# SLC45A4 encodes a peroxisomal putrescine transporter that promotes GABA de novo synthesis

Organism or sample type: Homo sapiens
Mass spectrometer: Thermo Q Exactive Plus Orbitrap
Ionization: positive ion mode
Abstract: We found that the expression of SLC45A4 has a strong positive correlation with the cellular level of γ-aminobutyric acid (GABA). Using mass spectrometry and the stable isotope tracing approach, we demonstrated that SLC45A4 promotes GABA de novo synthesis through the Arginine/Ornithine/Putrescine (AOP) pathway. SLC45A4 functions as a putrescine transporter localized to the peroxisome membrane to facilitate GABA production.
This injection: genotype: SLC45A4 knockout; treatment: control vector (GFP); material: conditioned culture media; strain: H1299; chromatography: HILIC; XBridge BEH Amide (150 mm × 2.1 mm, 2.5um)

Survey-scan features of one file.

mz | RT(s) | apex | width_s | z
550.913 | 322 | 5.5e4 | 3 | -
574.912 | 322 | 9.4e4 | 5 | -
148.040 | 322 | 4.9e4 | 16 | -
474.291 | 323 | 9.9e4 | 16 | 2
323.197 | 323 | 5.9e4 | 32 | -
177.038 | 323 | 6.2e4 | 21 | -
183.062 | 324 | 7.0e4 | 29 | -
282.155 | 324 | 5.3e4 | 76 | -
184.057 | 324 | 6.7e4 | 24 | -
460.276 | 324 | 4.5e4 | 26 | -
167.049 | 325 | 1.6e5 | 46 | -
245.100 | 325 | 9.0e4 | 48 | -
166.055 | 325 | 5.3e4 | 30 | -
206.028 | 325 | 5.1e4 | 20 | -
154.005 | 325 | 5.1e4 | 33 | -
182.032 | 325 | 2.8e5 | 48 | -
262.982 | 325 | 8.7e4 | 23 | -
579.909 | 325 | 4.5e4 | 7 | -
185.022 | 326 | 9.6e4 | 46 | -
201.073 | 326 | 8.8e4 | 29 | -
159.113 | 326 | 4.7e4 | 21 | -
177.112 | 326 | 4.6e4 | 38 | -
225.072 | 326 | 1.5e5 | 45 | -
309.218 | 326 | 7.1e4 | 26 | -
318.264 | 326 | 6.7e4 | 20 | -
160.097 | 326 | 5.1e4 | 25 | -
279.920 | 326 | 4.6e4 | 7 | -
614.939 | 327 | 1.5e5 | 9 | -
199.039 | 327 | 1.3e5 | 47 | -
166.052 | 327 | 1.3e5 | 45 | -
597.913 | 327 | 1.2e5 | 9 | -
535.884 | 327 | 6.2e4 | 9 | -
550.913 | 327 | 4.7e4 | 4 | -
619.883 | 327 | 4.6e4 | 5 | -
183.161 | 327 | 4.5e4 | 26 | -
141.066 | 327 | 4.5e4 | 21 | -
592.940 | 327 | 4.4e4 | 3 | -
200.034 | 327 | 1.5e5 | 25 | -
201.997 | 327 | 9.5e4 | 28 | -
158.013 | 327 | 6.7e4 | 28 | -
